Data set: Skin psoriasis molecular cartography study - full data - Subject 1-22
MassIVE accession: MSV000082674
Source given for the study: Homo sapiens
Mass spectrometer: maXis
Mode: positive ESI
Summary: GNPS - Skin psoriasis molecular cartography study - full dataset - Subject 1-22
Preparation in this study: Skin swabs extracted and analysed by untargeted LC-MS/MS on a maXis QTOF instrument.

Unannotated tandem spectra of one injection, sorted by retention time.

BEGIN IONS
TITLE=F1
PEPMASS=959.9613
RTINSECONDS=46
490.9084 13
516.1955 13
554.8556 10
645.3616 4
648.2484 13
666.2642 9
690.9026 15
730.8956 17
791.7636 13
869.7951 9
882.4756 11
911.4877 15
957.9797 17
959.9584 100
END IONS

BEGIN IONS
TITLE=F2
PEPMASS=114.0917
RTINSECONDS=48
113.0220 9
113.0981 9
114.0910 100
114.1534 3
END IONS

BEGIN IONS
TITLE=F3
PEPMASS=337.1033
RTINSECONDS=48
133.9200 40
182.0838 29
194.9238 20
250.9947 34
265.1699 34
275.0099 31
298.8734 15
318.2765 14
337.1012 100
END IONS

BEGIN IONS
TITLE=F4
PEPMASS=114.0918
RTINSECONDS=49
98.0455 4
114.0907 100
END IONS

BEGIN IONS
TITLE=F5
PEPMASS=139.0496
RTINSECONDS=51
84.9592 63
102.9710 63
115.9745 92
116.9663 100
120.9813 52
121.0416 91
136.1632 6
139.0467 63
END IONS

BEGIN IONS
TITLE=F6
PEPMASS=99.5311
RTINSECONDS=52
86.9998 64
88.0227 100
91.0246 84
END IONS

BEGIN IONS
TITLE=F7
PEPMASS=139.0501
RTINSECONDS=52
84.9593 88
93.0787 82
97.9963 61
98.9838 81
102.9725 67
113.9666 21
114.9705 58
116.9649 100
120.9814 53
121.0405 76
121.1629 49
121.9739 69
134.9827 44
139.0471 99
END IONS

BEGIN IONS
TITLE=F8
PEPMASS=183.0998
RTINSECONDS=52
97.9681 39
105.0439 21
106.0815 21
113.9623 21
123.0455 26
125.0360 20
131.9740 23
136.0728 22
141.9615 40
142.0480 28
159.9689 55
163.9431 23
165.0986 26
183.0976 100
END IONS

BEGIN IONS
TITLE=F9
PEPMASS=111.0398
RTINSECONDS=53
87.0072 34
88.0237 48
97.0305 33
99.0128 100
END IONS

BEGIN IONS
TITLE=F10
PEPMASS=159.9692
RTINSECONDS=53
97.9727 52
100.0855 50
110.0137 18
113.9729 36
117.8575 42
130.9642 36
131.9750 55
141.0886 41
141.9590 39
159.9682 100
END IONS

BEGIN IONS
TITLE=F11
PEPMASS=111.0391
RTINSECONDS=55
88.0041 93
88.0209 87
90.9943 20
91.0284 40
97.0266 74
99.0101 100
111.0400 70
END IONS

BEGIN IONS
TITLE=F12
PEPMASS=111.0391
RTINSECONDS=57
87.0203 24
88.0246 66
96.0130 100
99.0130 75
111.0400 68
END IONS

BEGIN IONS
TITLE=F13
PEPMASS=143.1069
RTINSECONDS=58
84.9575 25
115.0741 51
125.0649 42
125.1013 29
143.1084 100
END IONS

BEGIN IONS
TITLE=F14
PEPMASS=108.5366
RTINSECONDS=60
86.0070 29
87.0054 100
98.0102 30
98.8563 7
END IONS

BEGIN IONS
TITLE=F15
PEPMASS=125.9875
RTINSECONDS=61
85.0638 37
90.9479 50
107.0852 100
END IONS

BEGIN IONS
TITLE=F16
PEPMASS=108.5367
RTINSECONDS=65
81.8458 3
86.0143 30
90.9506 21
96.6666 10
97.5148 41
98.0180 30
98.5115 100
98.5561 9
END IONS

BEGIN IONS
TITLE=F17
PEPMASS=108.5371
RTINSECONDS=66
87.0027 33
90.0580 27
90.9454 29
97.5136 43
98.5128 100
98.5580 11
98.5856 6
98.6074 31
99.3015 6
100.7289 8
END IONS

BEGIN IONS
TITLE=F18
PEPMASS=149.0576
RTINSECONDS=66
122.0201 50
125.9579 25
129.9493 52
149.0592 100
END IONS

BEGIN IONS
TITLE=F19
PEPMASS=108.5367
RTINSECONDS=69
90.9469 29
92.9522 24
96.0052 24
98.5118 100
98.6548 8
END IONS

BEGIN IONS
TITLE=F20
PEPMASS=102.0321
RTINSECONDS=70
79.0200 26
88.0214 73
97.0279 100
100.0716 54
END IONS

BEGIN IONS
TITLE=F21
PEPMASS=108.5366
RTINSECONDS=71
87.0017 22
89.9618 18
97.5117 30
97.9944 4
98.5114 100
99.1847 5
END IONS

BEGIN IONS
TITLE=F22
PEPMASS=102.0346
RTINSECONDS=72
78.9670 35
88.0208 100
97.0277 45
97.0442 30
END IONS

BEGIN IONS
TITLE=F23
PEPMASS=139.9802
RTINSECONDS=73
84.9611 76
86.0789 8
93.0558 86
95.0454 65
102.9696 54
121.0361 60
139.9805 100
END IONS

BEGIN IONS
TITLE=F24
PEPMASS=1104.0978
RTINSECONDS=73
181.0821 24
182.0732 32
183.0971 100
184.0987 32
341.9417 26
370.8943 27
541.1738 26
653.8687 27
673.2507 28
798.6308 27
818.2555 22
957.7090 28
958.5151 21
1092.3832 26
END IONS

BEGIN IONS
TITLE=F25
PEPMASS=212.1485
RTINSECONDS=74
105.0343 91
106.0365 33
121.0623 64
123.0521 50
124.0886 42
147.1178 48
149.0599 100
162.9696 40
165.0522 36
169.1225 27
169.9663 48
193.9702 70
194.9905 50
END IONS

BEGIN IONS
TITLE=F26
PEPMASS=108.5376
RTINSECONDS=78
87.0035 93
90.9487 79
92.9273 24
98.0160 100
END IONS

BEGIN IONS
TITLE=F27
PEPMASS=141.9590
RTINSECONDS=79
82.0222 59
83.0208 40
86.9535 56
97.0660 74
97.1050 91
102.1063 100
105.9342 59
106.9638 99
111.0421 63
114.9705 61
125.0627 91
125.0960 77
130.0264 43
END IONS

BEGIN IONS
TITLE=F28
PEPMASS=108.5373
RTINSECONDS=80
87.0036 60
90.9525 100
92.9503 61
98.0161 89
END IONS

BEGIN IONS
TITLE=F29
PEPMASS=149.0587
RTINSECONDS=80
130.9643 31
132.0060 34
149.0609 100
END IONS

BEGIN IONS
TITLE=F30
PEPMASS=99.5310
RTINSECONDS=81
90.5246 44
99.5329 100
END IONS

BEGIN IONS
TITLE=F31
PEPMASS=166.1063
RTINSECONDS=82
84.9556 56
101.0964 73
120.9814 56
130.9620 82
135.0705 82
141.9841 65
145.0108 81
147.9920 71
148.0839 100
149.1017 100
151.0378 89
END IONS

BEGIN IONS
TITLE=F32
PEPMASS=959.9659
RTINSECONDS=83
424.9819 24
444.8347 23
592.7072 17
606.6444 19
699.4512 19
741.7271 17
795.2577 15
801.4138 17
841.7996 22
852.3936 26
857.6776 19
861.3726 30
958.0162 19
959.9594 100
END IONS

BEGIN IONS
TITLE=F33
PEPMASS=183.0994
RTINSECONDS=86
93.0769 32
97.9707 23
98.0692 23
113.9646 27
115.9788 24
130.9598 28
131.9672 25
141.9602 50
153.0478 22
156.1623 35
159.9679 100
170.0468 23
177.9877 33
183.1014 87
END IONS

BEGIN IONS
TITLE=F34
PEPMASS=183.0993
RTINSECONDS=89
93.0748 28
95.0840 41
97.9699 73
113.9601 24
123.0807 28
125.0514 28
131.9723 62
141.9595 67
151.9576 23
155.0678 25
156.1447 39
159.9697 100
177.9920 27
183.1021 97
END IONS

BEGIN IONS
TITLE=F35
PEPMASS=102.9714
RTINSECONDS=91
88.0189 24
100.0338 100
END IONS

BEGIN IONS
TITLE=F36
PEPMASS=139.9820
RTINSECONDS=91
82.0257 38
84.9592 18
95.0453 28
99.0817 28
102.9739 30
111.0399 30
116.9654 29
121.0447 30
121.9651 7
139.9840 100
END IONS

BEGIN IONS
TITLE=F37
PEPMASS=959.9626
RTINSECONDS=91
272.8976 30
353.9071 24
541.0674 25
631.1086 31
712.7153 34
716.6587 43
720.0847 48
743.9324 32
792.7762 28
804.7152 40
876.7446 21
909.7838 33
929.2182 25
959.9639 100
END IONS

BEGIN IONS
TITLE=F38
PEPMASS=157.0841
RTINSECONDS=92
97.9885 41
139.0771 73
139.9565 53
157.0817 100
END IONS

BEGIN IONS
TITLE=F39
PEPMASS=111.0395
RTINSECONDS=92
77.8790 32
79.0165 34
87.0073 44
96.0110 27
97.0090 34
97.0283 100
99.0126 28
102.0079 15
107.0317 25
111.0420 53
END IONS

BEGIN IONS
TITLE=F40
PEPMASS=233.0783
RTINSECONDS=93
102.9699 38
115.0345 38
133.1023 44
186.0188 27
192.9389 25
208.9650 37
217.1416 25
227.8364 31
233.0752 100
END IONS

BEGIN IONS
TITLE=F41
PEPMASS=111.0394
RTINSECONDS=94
79.0178 45
87.0055 39
88.0213 50
96.0111 44
97.0286 100
99.0151 48
100.0299 80
100.9446 24
105.0583 12
END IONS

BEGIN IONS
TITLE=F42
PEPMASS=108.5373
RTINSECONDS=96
90.9469 46
98.5115 100
END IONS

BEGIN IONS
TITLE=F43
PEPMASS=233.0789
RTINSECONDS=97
85.0968 39
102.0542 51
104.9584 52
123.0434 44
139.0761 48
169.0916 27
172.1139 63
179.0813 31
186.1165 32
187.1158 40
199.1347 31
205.0125 32
209.0599 48
233.0811 100
END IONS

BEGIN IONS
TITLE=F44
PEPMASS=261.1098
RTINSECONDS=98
191.1071 66
198.1121 82
215.0522 57
215.1251 78
219.0323 61
225.1534 24
227.1649 100
243.1179 64
245.1431 69
END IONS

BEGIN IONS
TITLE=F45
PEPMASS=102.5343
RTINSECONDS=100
79.0182 69
88.0239 37
96.8916 23
97.0291 100
END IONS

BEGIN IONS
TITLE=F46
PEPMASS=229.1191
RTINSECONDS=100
109.1045 75
128.9496 50
131.0986 66
145.9507 55
149.0614 85
151.1062 56
159.1050 23
171.9340 15
178.0692 86
183.1156 100
186.9581 48
189.1281 94
195.0600 58
214.0243 84
END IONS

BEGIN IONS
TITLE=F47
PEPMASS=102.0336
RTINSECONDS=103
84.9593 29
88.0209 100
97.0268 55
END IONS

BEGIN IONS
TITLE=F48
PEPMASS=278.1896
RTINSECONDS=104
111.0462 35
191.0822 29
214.1608 27
218.1121 55
219.0573 42
224.1009 51
228.0824 37
232.0838 40
233.1343 40
243.1207 30
248.9203 32
259.0708 29
261.0746 55
278.1935 100
END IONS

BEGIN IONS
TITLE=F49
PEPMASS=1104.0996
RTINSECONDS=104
181.1113 13
183.0987 100
184.1039 17
198.1062 13
282.0667 17
636.0920 14
747.2919 13
803.2322 12
828.5226 14
915.0916 16
943.9880 12
958.3049 14
1003.9194 13
1042.0613 13
END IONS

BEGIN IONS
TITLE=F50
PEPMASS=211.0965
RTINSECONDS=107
80.9508 58
84.9978 53
100.9925 67
105.0378 15
106.0365 45
120.0866 57
133.0840 71
149.0604 100
195.1284 88
196.1414 18
END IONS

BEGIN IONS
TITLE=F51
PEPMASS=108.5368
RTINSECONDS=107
86.5295 8
86.7330 11
88.5101 31
89.5079 35
90.9468 21
98.5107 100
98.5324 30
101.9798 18
END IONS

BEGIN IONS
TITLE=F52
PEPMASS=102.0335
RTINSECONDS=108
84.9586 88
88.0189 100
END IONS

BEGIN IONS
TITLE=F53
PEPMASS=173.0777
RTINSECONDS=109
109.1003 49
114.0876 40
139.0338 67
143.9951 33
155.1074 100
157.1201 44
164.9679 56
165.0752 19
173.0803 73
END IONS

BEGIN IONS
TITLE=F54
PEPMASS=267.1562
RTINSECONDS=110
99.0481 83
115.0750 52
123.1184 75
143.0853 50
165.1289 73
169.1381 70
206.1297 56
207.0899 57
211.0132 100
228.2328 50
237.0223 64
249.0931 87
249.1500 52
251.0327 63
END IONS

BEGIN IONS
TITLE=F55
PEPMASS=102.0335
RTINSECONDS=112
79.0180 57
88.0078 8
88.0217 24
97.0305 100
99.0204 5
99.9503 5
END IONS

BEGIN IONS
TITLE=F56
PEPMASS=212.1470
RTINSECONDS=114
99.9881 19
105.0338 10
121.9059 71
137.1300 40
142.0054 53
143.9975 40
149.0604 100
150.0791 35
153.0625 41
159.0447 67
167.0683 32
191.0383 43
195.1272 49
END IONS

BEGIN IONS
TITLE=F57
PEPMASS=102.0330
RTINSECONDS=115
88.0239 100
97.0268 45
END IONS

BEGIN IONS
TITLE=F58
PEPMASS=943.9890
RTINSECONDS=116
359.0038 32
367.0830 24
429.0858 29
462.1271 32
520.2137 25
533.2438 19
565.8006 27
668.9707 24
669.9120 23
734.6567 21
734.7537 25
744.9301 25
803.7170 33
943.9894 100
END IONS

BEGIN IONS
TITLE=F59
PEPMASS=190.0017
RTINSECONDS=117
84.9629 71
109.0649 38
125.9869 52
127.0737 68
143.9971 100
144.1009 95
154.0898 83
155.0735 58
167.9766 94
168.9751 61
173.0814 71
190.0010 48
END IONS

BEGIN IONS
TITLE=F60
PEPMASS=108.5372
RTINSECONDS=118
86.0088 100
96.0071 84
98.0121 94
END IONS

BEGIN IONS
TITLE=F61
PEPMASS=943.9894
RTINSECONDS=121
217.0480 18
322.0652 21
324.9435 20
353.0215 21
369.1278 18
440.1057 22
535.0041 21
757.0085 23
801.7579 19
836.1976 21
865.0179 21
923.1266 22
940.2380 20
943.9866 100
END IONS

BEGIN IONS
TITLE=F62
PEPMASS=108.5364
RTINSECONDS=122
97.5129 26
98.0121 37
98.5124 100
END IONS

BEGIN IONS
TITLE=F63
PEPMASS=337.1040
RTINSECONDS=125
143.1137 30
154.0947 17
205.0578 24
206.0468 19
223.0908 30
233.0812 21
234.1264 16
256.1068 19
256.1831 14
266.1678 20
294.8658 19
319.1175 14
321.1520 26
337.1048 100
END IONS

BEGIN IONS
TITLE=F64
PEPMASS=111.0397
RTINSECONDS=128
87.0035 100
88.0245 66
96.0145 53
96.0421 8
97.0324 59
99.0144 79
100.0337 61
101.1283 29
END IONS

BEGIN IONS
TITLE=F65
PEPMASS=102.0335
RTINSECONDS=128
79.0182 71
88.0224 100
97.0287 33
END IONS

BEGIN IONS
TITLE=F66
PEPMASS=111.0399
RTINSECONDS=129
80.0162 28
87.0035 83
87.1074 12
96.0080 62
99.0136 100
100.0179 59
100.1253 14
106.0364 49
END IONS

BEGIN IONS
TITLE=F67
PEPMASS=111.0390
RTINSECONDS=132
87.0061 100
97.0266 18
99.0102 40
END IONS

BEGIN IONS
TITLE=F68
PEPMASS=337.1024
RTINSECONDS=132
107.0872 45
151.0964 54
183.0913 60
206.0498 31
222.1205 55
223.0933 49
226.0575 44
251.0925 51
263.1184 43
265.1765 40
270.0546 37
275.0760 40
279.1198 34
337.1000 100
END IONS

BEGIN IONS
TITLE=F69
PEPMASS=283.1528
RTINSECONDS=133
127.0737 18
133.0862 17
179.1051 19
181.1542 20
182.0462 17
191.1069 20
197.1281 23
237.2119 18
239.1478 27
243.1393 19
266.1419 21
267.0865 21
281.1366 19
283.1512 100
END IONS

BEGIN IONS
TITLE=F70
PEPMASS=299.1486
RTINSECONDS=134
123.0410 48
177.1073 66
197.0639 61
218.1385 43
223.1050 66
251.1332 44
267.1742 56
269.0687 56
277.0940 44
279.1296 45
280.1535 60
281.1026 44
281.1493 41
299.1457 100
END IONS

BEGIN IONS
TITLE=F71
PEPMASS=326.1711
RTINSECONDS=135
95.0511 51
102.0922 44
123.0433 44
182.1348 38
183.1315 44
185.0898 59
211.2442 40
224.0771 55
224.1485 37
280.1601 100
282.1769 40
282.9555 38
306.8928 44
308.1583 45
END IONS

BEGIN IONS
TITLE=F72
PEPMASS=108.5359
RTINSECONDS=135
87.0054 90
88.0021 82
97.0305 100
END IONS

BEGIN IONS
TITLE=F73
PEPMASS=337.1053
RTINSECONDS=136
108.0790 56
118.0929 32
123.0478 46
137.0625 52
151.0475 100
151.0988 63
237.0039 53
243.0248 39
267.0542 65
270.1951 49
271.1501 49
297.1747 43
316.8844 69
319.0361 47
END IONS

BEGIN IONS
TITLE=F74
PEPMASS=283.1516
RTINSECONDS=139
125.0959 21
131.0164 31
141.1277 27
165.0546 18
189.0567 16
210.1561 18
235.0459 21
237.0709 21
237.8766 26
244.2377 23
261.0680 25
265.1411 26
265.2610 23
283.1503 100
END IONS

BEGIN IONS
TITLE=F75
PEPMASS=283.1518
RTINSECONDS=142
99.0461 24
100.9705 32
125.0582 26
135.1167 29
141.0566 25
186.1299 23
189.1225 25
209.1201 34
229.1375 26
235.0796 23
247.2514 25
267.1661 25
281.1560 27
283.1487 100
END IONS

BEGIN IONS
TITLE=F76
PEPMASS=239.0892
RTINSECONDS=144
105.0317 39
109.0608 41
131.9786 45
143.1085 34
150.0693 23
151.0328 35
162.0649 40
163.0764 38
165.1671 22
175.9848 34
195.1015 40
203.1040 25
221.0787 23
239.0896 100
END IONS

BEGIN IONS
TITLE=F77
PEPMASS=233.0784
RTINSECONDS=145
93.0673 40
109.1003 40
123.1161 39
135.0890 53
139.0760 43
158.0585 94
177.0070 41
191.0713 48
197.1171 62
205.0124 52
213.0801 40
217.1089 63
222.0849 85
233.0810 100
END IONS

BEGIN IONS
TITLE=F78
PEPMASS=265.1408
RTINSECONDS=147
113.1002 38
116.0729 37
131.0839 43
152.0361 45
161.1020 30
168.0151 29
187.0830 40
212.1176 31
229.1464 37
246.0899 36
247.0576 35
249.1126 33
250.1796 30
265.1444 100
END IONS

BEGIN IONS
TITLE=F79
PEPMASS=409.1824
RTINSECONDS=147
109.0234 33
127.0624 41
141.0640 28
159.1173 53
189.0786 38
215.0986 38
222.0788 28
239.0924 42
241.1131 32
267.1059 35
370.0827 35
390.1028 33
407.2573 35
409.1869 100
END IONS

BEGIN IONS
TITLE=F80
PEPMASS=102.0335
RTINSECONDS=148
84.9629 57
88.0002 39
88.0245 100
97.0265 41
END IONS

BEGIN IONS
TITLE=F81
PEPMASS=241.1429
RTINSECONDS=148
86.0954 34
99.0441 38
117.0710 39
143.1066 38
147.1129 49
167.0476 40
182.0892 33
197.1269 43
207.1342 65
223.1377 33
225.1258 34
231.0825 37
238.1527 40
241.1441 100
END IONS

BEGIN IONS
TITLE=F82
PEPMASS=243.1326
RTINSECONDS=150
84.0455 46
132.1039 66
143.0923 55
149.0433 52
159.9686 46
165.1252 47
167.1042 55
190.2422 62
197.1322 89
199.0924 56
207.1368 68
208.1438 56
209.1114 46
243.1310 100
END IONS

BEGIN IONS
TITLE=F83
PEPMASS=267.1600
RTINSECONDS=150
115.0749 54
125.0403 55
125.0603 45
129.0985 76
142.0811 55
165.0853 50
167.0785 100
175.0682 47
191.1014 87
203.0926 51
213.1133 52
226.1142 54
232.1444 55
249.1150 49
END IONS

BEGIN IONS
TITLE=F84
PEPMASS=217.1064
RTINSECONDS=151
110.8807 33
117.9352 25
121.1016 30
129.0511 12
141.0923 11
173.0565 24
173.0824 31
180.1095 17
181.0840 30
183.1423 23
185.0655 29
199.0924 19
207.0754 34
217.1029 100
END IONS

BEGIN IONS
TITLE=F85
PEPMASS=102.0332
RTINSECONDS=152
81.5205 55
97.0289 85
99.5336 100
END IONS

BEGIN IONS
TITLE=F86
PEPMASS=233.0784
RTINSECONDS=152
91.0568 59
111.0399 88
123.0807 48
134.1041 49
163.1066 55
181.0578 50
184.1363 51
189.0513 44
192.0755 43
209.0252 56
217.1080 100
218.1149 60
218.1356 53
222.0788 69
END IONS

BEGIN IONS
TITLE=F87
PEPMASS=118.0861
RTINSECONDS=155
99.4105 63
104.3767 100
END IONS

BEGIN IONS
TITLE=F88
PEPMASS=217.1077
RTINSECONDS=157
98.0179 46
119.0886 40
123.0873 46
125.0974 62
137.0577 40
147.0695 60
147.1201 43
151.1109 55
155.0699 46
173.0800 49
178.0796 60
198.1566 52
199.0970 100
201.0889 51
END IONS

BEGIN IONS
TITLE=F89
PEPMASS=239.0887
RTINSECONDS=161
95.0453 34
117.0947 30
133.1069 29
163.1066 26
169.0453 31
193.0852 29
195.0570 30
195.1403 32
199.0980 36
203.1096 24
221.1112 36
223.1259 47
235.0765 23
239.0912 100
END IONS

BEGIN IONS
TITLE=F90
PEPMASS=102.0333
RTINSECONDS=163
88.0239 100
88.0730 52
97.0285 69
END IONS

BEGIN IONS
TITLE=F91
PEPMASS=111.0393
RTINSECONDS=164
87.0072 86
97.0324 100
99.0144 86
100.0020 66
END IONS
